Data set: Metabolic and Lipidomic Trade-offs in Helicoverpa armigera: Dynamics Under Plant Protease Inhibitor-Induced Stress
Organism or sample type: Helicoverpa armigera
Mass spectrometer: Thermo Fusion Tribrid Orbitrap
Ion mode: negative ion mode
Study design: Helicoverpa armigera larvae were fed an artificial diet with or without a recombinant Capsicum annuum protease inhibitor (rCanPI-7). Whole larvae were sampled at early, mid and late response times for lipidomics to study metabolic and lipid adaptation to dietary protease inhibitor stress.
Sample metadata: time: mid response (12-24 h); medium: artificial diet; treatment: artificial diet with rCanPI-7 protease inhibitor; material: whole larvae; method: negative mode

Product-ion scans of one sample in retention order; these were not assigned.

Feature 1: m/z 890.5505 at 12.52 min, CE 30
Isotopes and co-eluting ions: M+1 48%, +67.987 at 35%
Weak (<5%): 112.9851; 474.3362. Medium (5-20%): 492.3460. Strong (20-50%): 754.5759. Very strong (>50%): 279.2329.

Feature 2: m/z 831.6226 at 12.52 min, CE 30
Weak (<5%): 508.3408; 509.3450. Medium (5-20%): 168.0431; 282.2520. Strong (20-50%): 281.2487; 283.2643; 284.2677; 771.5993. Very strong (>50%): 279.2330; 280.2364.

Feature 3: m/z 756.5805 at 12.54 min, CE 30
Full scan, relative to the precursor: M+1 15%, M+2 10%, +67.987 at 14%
Weak (<5%): 475.3390; 492.3470. Medium (5-20%): 493.3495; 494.3540; 756.5831. Strong (20-50%): 281.2397. Very strong (>50%): 279.2330; 280.2363.

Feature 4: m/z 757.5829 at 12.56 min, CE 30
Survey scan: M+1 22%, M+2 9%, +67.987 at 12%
Weak (<5%): 282.2404; 282.2524; 477.3547. Medium (5-20%): 281.2371; 494.3579; 495.3643. Very strong (>50%): 279.2330; 280.2364.

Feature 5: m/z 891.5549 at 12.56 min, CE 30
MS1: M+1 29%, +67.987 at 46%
Weak (<5%): 104.9537; 112.9853; 618.1386; 636.6865. Medium (5-20%): 492.3463; 493.3495. Strong (20-50%): 755.5783. Very strong (>50%): 279.2330; 280.2363.

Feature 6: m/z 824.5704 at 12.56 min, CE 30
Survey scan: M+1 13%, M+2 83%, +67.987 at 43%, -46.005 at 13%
Weak (<5%): 148.8282; 148.8389; 476.3489. Medium (5-20%): 281.2375; 494.3605; 756.5887. Strong (20-50%): 280.2365. Very strong (>50%): 279.2330.

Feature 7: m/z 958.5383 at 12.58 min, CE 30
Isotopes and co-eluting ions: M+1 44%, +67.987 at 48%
Weak (<5%): 349.8578; 407.9695; 817.4232. Medium (5-20%): 112.9852; 474.3349; 492.3467. Strong (20-50%): 754.5729. Very strong (>50%): 279.2328.

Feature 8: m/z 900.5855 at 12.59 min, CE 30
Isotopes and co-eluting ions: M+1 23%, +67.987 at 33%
Medium (5-20%): 113.9890; 180.0642; 336.9172; 339.7197; 406.4739; 430.2363; 534.5707. Very strong (>50%): 112.9856.

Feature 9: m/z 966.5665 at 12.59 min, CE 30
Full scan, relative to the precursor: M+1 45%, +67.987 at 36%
Weak (<5%): 208.1269; 266.2703; 344.2210; 376.1261; 407.8531; 524.7438; 948.4331. Medium (5-20%): 407.9263; 407.9529; 571.2866; 837.2640. Very strong (>50%): 112.9855.

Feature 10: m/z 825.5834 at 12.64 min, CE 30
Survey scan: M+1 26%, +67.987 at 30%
Weak (<5%): 281.2490; 477.3541. Medium (5-20%): 494.3622; 495.3657; 757.5948. Very strong (>50%): 279.2330; 280.2364.

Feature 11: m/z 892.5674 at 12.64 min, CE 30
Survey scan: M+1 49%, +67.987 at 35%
Medium (5-20%): 280.2374; 494.3615. Strong (20-50%): 756.5914. Very strong (>50%): 279.2330.

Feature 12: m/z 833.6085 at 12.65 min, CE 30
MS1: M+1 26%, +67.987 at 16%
Weak (<5%): 508.3409; 509.3441. Medium (5-20%): 168.0430. Strong (20-50%): 283.2643; 284.2677; 773.6149. Very strong (>50%): 281.2487; 282.2520.

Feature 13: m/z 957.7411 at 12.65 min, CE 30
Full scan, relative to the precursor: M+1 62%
Strong (20-50%): 183.9884; 300.1631; 406.8650; 406.9033; 406.9334; 538.0507; 561.1674; 635.9937; 779.4319; 890.2454. Very strong (>50%): 112.9853.

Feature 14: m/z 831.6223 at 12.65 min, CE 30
Weak (<5%): 148.8318; 508.3422; 509.3451. Medium (5-20%): 168.0430; 282.2521; 771.5833. Strong (20-50%): 281.2487; 283.2643; 284.2677. Very strong (>50%): 279.2330; 280.2365.

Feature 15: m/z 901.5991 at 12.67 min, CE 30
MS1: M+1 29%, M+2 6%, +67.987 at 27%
Medium (5-20%): 773.6121. Very strong (>50%): 112.9855.

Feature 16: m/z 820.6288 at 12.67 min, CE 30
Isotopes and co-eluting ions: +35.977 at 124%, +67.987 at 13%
Weak (<5%): 89.8983; 107.0426; 222.8822; 244.8017; 347.9589; 644.1359. Medium (5-20%): 78.9588; 277.2173; 282.2521; 283.2639; 535.1079. Strong (20-50%): 281.2491. Very strong (>50%): 168.0430; 279.2328; 760.6050.

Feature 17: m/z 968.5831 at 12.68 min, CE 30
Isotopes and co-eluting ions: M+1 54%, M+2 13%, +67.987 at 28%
Weak (<5%): 795.2260. Medium (5-20%): 180.9730. Very strong (>50%): 112.9855.

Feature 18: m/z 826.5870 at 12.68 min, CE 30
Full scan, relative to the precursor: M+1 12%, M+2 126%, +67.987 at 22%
Weak (<5%): 168.0429; 281.2521; 282.2514; 495.3661. Medium (5-20%): 281.2393; 758.5978. Strong (20-50%): 280.2365. Very strong (>50%): 279.2330.

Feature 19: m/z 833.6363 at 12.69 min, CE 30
Weak (<5%): 508.3410; 509.3449. Medium (5-20%): 168.0431. Strong (20-50%): 283.2642; 284.2676; 773.6132. Very strong (>50%): 281.2488; 282.2521.

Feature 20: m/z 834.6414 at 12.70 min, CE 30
Weak (<5%): 78.9589; 279.2328; 509.3438; 510.3457. Medium (5-20%): 283.2543; 285.2710. Strong (20-50%): 168.0431; 283.2641; 284.2677; 774.6216. Very strong (>50%): 281.2487; 282.2521.

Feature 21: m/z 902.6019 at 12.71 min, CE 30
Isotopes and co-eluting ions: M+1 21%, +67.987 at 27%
Weak (<5%): 246.1291. Medium (5-20%): 97.9193; 113.9888; 120.0537; 230.1832; 289.9519; 360.8658; 407.3918; 519.5768; 774.6187. Very strong (>50%): 112.9855.

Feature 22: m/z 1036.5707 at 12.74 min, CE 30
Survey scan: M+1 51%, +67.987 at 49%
Weak (<5%): 163.1669; 191.1816; 195.8589; 215.8188; 228.0374; 229.0218; 237.9088; 273.7458; 326.2245; 366.3148; 408.9606; 532.6872. Medium (5-20%): 166.0604; 180.9730. Very strong (>50%): 112.9855.

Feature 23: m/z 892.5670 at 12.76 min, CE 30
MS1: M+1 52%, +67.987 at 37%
Weak (<5%): 102.9565; 181.9299; 437.6895; 476.3524. Medium (5-20%): 104.9535; 494.3607. Strong (20-50%): 756.5888. Very strong (>50%): 279.2329.

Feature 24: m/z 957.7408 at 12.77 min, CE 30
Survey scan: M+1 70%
Very strong (>50%): 85.9601; 102.9567; 112.9853; 114.9159; 117.0656; 195.8235; 248.9400; 264.1947; 294.3325; 406.9759; 462.3446; 627.2993; 642.7537.

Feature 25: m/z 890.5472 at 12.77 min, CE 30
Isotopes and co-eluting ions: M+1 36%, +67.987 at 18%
Weak (<5%): 112.9855; 202.8065; 209.8406; 273.2039; 482.6825; 493.8002; 582.9519; 623.3840; 856.7760. Medium (5-20%): 277.2170; 281.2485; 407.8140; 407.8449; 492.3457. Strong (20-50%): 102.9567; 754.5764. Very strong (>50%): 279.2332.

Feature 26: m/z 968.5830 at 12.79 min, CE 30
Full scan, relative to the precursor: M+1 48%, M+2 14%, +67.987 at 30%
Very strong (>50%): 112.9855.

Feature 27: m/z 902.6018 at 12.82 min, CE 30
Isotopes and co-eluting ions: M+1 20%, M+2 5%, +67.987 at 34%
Weak (<5%): 216.8578; 260.7574; 312.7061; 395.3926. Medium (5-20%): 113.9887; 231.1708; 235.2962; 295.9035; 774.6229. Very strong (>50%): 112.9855.

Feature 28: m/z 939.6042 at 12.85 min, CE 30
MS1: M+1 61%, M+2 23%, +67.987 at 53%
Weak (<5%): 134.0770; 209.2404; 384.1843; 406.0661; 406.1044; 544.3400. Medium (5-20%): 180.9730. Strong (20-50%): 743.6044. Very strong (>50%): 112.9855.

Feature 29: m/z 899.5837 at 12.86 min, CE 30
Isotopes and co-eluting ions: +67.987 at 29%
Medium (5-20%): 86.1193; 110.1007; 148.8120; 148.8498; 148.8580; 148.8676; 153.9299; 185.8276; 506.2385; 877.8502. Strong (20-50%): 148.8200; 148.8300; 148.8402. Very strong (>50%): 112.9855.

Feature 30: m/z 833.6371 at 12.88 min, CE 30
Weak (<5%): 508.3408; 509.3442. Medium (5-20%): 168.0431; 773.6034. Strong (20-50%): 283.2643; 284.2677. Very strong (>50%): 281.2488; 282.2521.

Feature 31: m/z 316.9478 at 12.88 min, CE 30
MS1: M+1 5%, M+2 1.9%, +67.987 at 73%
Weak (<5%): 173.4937. Medium (5-20%): 173.4840. Very strong (>50%): 112.9855.

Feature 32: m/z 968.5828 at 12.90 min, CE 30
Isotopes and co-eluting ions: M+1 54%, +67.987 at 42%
Weak (<5%): 180.9732; 407.3354. Very strong (>50%): 112.9855.

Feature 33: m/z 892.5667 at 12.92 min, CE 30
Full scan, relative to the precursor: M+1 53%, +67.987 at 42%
Medium (5-20%): 102.9566; 104.9536; 148.8090; 148.8184; 148.8271; 148.8456; 148.8536; 148.8625; 189.9961; 214.9249; 277.2179; 280.2368; 506.7191; 588.2256. Strong (20-50%): 148.8365. Very strong (>50%): 279.2329; 281.2488; 756.5920.

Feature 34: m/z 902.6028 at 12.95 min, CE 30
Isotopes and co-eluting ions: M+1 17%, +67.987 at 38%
Medium (5-20%): 113.9885; 196.8420; 289.2747; 406.8343; 465.0940; 587.3234; 681.3496; 750.2805. Very strong (>50%): 112.9855.

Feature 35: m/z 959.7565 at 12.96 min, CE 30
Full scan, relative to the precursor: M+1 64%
Strong (20-50%): 123.9612; 226.7462; 238.2495; 252.0648; 280.2355; 287.7284; 330.7214; 404.6644; 445.2946; 539.7311; 640.7141; 921.6224. Very strong (>50%): 102.9565; 279.2329.

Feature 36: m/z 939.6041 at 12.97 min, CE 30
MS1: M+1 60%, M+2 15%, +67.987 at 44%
Weak (<5%): 75.9915; 180.9726; 270.9490; 407.2841; 508.6943; 515.5298; 594.4455. Medium (5-20%): 257.1538; 407.2535; 430.9214. Strong (20-50%): 743.6088. Very strong (>50%): 112.9856.

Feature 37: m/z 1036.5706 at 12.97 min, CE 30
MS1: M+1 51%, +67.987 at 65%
Weak (<5%): 78.9485; 83.9890; 108.0250; 162.0004; 263.3056; 571.3204; 783.2354. Medium (5-20%): 407.6989; 407.7304; 1008.1184; 1013.9985. Very strong (>50%): 112.9855.

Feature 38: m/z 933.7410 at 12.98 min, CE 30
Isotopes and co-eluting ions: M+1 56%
Very strong (>50%): 89.1071; 91.1227; 262.0298; 274.2793; 317.1331; 407.4132; 567.1651; 585.2778; 882.3209.

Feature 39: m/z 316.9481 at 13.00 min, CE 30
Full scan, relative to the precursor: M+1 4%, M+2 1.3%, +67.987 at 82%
Very strong (>50%): 112.9854.

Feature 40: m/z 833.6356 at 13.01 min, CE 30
Weak (<5%): 509.3443. Medium (5-20%): 168.0429; 773.6016. Strong (20-50%): 283.2643; 284.2678. Very strong (>50%): 281.2487; 282.2520.

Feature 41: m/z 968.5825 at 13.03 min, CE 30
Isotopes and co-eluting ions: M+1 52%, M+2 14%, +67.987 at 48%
Weak (<5%): 116.0051; 125.9456; 128.0467; 128.8436; 241.0499; 407.0272; 489.5568; 539.0319; 546.3044; 576.2429. Very strong (>50%): 112.9855.

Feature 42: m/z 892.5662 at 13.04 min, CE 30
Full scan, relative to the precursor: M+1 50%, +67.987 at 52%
Medium (5-20%): 88.0962; 104.9533; 106.9845; 122.9663; 148.8136; 148.8483; 148.8567; 148.8733; 280.2365; 558.9620; 608.5403; 798.5466. Strong (20-50%): 148.8215; 148.8303; 148.8397; 756.5905. Very strong (>50%): 279.2328; 281.2488.

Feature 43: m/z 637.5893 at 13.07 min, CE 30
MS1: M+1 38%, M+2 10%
Very strong (>50%): 115.8999; 307.3433; 345.4073; 364.3388; 529.1145; 540.9839; 591.5849; 634.4892; 637.5945.

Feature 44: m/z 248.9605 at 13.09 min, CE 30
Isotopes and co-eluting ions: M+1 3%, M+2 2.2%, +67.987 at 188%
Medium (5-20%): 173.4829; 173.4923. Very strong (>50%): 112.9855.

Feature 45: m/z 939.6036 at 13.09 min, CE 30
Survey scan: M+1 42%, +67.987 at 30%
Medium (5-20%): 88.1161; 96.0293; 102.9354; 129.9616; 180.1460; 376.0754; 497.7885. Strong (20-50%): 743.6102. Very strong (>50%): 112.9855.

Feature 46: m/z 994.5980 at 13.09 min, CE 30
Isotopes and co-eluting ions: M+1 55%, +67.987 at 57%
Medium (5-20%): 105.8962; 205.0859; 209.2191; 270.8608; 299.2578; 368.3395; 406.8244; 406.8581; 406.8911; 420.0045; 461.4413; 483.1873; 601.5352; 951.5888. Very strong (>50%): 112.9855.

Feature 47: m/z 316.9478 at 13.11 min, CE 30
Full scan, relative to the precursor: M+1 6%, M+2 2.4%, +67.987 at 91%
Very strong (>50%): 112.9854.

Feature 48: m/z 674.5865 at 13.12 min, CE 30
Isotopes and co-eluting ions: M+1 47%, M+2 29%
Strong (20-50%): 231.1947; 265.1200; 281.9030; 389.7211; 406.3616. Very strong (>50%): 638.6095.

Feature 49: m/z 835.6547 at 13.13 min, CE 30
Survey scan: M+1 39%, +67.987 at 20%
Weak (<5%): 218.2014; 322.2475. Medium (5-20%): 78.9589; 148.8128; 148.8186; 148.8241; 148.8298; 148.8371; 148.8427; 148.8485; 166.8944; 282.2528; 283.2547; 284.2694; 815.6713. Strong (20-50%): 168.0430; 281.2493. Very strong (>50%): 775.6346.

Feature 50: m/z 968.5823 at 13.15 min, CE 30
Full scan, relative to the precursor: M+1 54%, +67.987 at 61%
Medium (5-20%): 144.0757; 232.1604; 247.1211; 247.8645; 358.9754; 692.5240. Very strong (>50%): 112.9855.

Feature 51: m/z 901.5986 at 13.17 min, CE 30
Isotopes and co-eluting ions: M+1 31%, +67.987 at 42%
Medium (5-20%): 113.9425; 168.9052; 544.8421; 633.5887. Very strong (>50%): 112.9855.

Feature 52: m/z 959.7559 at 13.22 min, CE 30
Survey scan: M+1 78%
Strong (20-50%): 104.0969. Very strong (>50%): 102.9566; 111.0197; 224.1434; 279.2335; 287.2215; 305.9121; 407.3816; 407.4209; 421.0195; 448.1162; 489.7289; 569.2087; 593.3765; 924.6013.

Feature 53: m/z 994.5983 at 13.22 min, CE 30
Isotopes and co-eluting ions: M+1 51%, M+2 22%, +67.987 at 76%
Medium (5-20%): 86.0173; 118.0843; 139.0525; 226.8033; 407.6684; 410.9637; 448.2894; 501.5986; 512.5966. Very strong (>50%): 112.9855.

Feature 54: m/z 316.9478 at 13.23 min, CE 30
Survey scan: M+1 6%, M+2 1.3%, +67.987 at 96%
Very strong (>50%): 112.9854.

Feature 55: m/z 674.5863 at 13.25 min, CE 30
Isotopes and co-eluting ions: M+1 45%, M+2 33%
Strong (20-50%): 110.9589; 195.8807; 391.2298. Very strong (>50%): 158.0224; 638.6087.

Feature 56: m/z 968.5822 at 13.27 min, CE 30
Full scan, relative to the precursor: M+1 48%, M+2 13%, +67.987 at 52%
Medium (5-20%): 78.0805; 85.0776; 100.1158; 166.0081; 200.2032; 208.8732; 217.7450; 332.3472; 384.8161; 407.4245; 407.4550; 786.2610. Very strong (>50%): 112.9854.

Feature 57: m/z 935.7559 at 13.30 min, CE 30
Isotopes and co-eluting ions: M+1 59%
Very strong (>50%): 75.9591; 127.9370; 200.1067; 201.2446; 298.8054; 312.6911; 476.8720; 643.7615.

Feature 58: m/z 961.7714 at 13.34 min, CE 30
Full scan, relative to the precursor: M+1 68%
Very strong (>50%): 116.0272; 131.0419; 142.8434; 142.9737; 143.0454; 279.2335; 412.7926; 568.3636.

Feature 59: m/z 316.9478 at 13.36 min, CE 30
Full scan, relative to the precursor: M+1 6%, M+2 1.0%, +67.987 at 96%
Very strong (>50%): 112.9854.

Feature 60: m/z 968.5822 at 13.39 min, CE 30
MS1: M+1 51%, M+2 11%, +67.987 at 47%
Medium (5-20%): 96.0195; 177.7850; 272.8066; 409.7611; 921.4400; 963.3904. Very strong (>50%): 112.9856.

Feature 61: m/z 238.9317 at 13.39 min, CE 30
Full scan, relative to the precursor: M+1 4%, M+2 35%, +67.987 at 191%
Medium (5-20%): 89.0432; 115.8613; 121.0566; 126.9049; 154.0630; 158.9252; 169.2063; 195.1386; 223.0266. Very strong (>50%): 102.9567.

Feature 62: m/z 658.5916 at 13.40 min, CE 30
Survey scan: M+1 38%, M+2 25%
Medium (5-20%): 77.2021; 79.0118; 79.4754; 110.3215; 115.0222; 168.7039; 186.5167; 186.6040; 248.9596. Very strong (>50%): 173.4879.

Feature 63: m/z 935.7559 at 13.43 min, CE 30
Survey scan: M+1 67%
Very strong (>50%): 86.8782; 104.8954; 120.9308; 176.2240; 406.8020; 406.8745; 406.9014; 412.7235; 478.3480; 784.7100; 805.6318.

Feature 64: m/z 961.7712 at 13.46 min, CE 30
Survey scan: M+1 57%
Very strong (>50%): 191.9085; 249.1660; 283.3422; 407.0212; 415.1998; 608.7173; 708.9123.

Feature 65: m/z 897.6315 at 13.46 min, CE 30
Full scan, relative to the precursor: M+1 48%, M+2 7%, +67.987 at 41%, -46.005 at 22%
Medium (5-20%): 153.1688; 201.8485; 215.2601; 243.2056; 463.6908; 546.3533. Strong (20-50%): 192.1417; 664.6126; 769.6242. Very strong (>50%): 112.9855.

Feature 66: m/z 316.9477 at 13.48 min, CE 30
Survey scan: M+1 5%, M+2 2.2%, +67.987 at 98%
Weak (<5%): 173.4872. Very strong (>50%): 112.9855.

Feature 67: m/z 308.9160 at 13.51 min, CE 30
Weak (<5%): 107.0797; 203.8037; 237.1505; 298.7346. Medium (5-20%): 87.0397; 112.9855; 152.0840; 153.0024; 170.8571; 191.9368; 295.1827. Very strong (>50%): 104.9538.

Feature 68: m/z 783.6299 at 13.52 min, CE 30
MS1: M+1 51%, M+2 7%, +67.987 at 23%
Strong (20-50%): 148.8132; 148.8457; 324.8573; 369.0503; 627.1958. Very strong (>50%): 148.8326; 737.6864.

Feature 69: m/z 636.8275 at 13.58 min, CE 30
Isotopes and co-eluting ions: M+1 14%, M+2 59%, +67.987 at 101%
Strong (20-50%): 92.9278; 104.0077; 160.1165; 160.9156; 162.1456; 170.9438; 275.9067; 279.2339; 306.2563; 314.0868; 334.4097; 406.1258; 609.4524. Very strong (>50%): 102.9567; 228.9031.

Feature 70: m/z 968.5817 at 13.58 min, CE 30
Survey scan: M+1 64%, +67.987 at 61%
Medium (5-20%): 190.9574; 291.8935. Strong (20-50%): 134.9175; 148.8204; 148.8470; 335.0705; 634.9748; 753.6187. Very strong (>50%): 112.9855; 148.8338.

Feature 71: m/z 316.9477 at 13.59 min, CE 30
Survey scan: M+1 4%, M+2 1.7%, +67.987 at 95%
Very strong (>50%): 112.9854.

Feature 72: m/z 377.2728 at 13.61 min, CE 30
Medium (5-20%): 78.0586; 101.9906; 102.9565; 104.0594; 243.2430; 264.7615; 350.6842. Strong (20-50%): 112.9852. Very strong (>50%): 104.9538.

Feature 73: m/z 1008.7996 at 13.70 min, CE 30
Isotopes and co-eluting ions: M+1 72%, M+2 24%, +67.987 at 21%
Medium (5-20%): 107.0451; 108.0071; 171.0477; 224.1395; 230.1307; 235.7662; 308.3214; 332.1581; 347.6888; 376.7182; 404.7559; 406.9555; 661.7816; 968.4254. Strong (20-50%): 112.9852; 281.2487; 283.2648. Very strong (>50%): 279.2326.

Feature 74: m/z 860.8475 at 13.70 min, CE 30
Weak (<5%): 248.9601; 536.3708. Medium (5-20%): 283.2651; 309.2799; 800.6185. Strong (20-50%): 311.2957. Very strong (>50%): 281.2487.
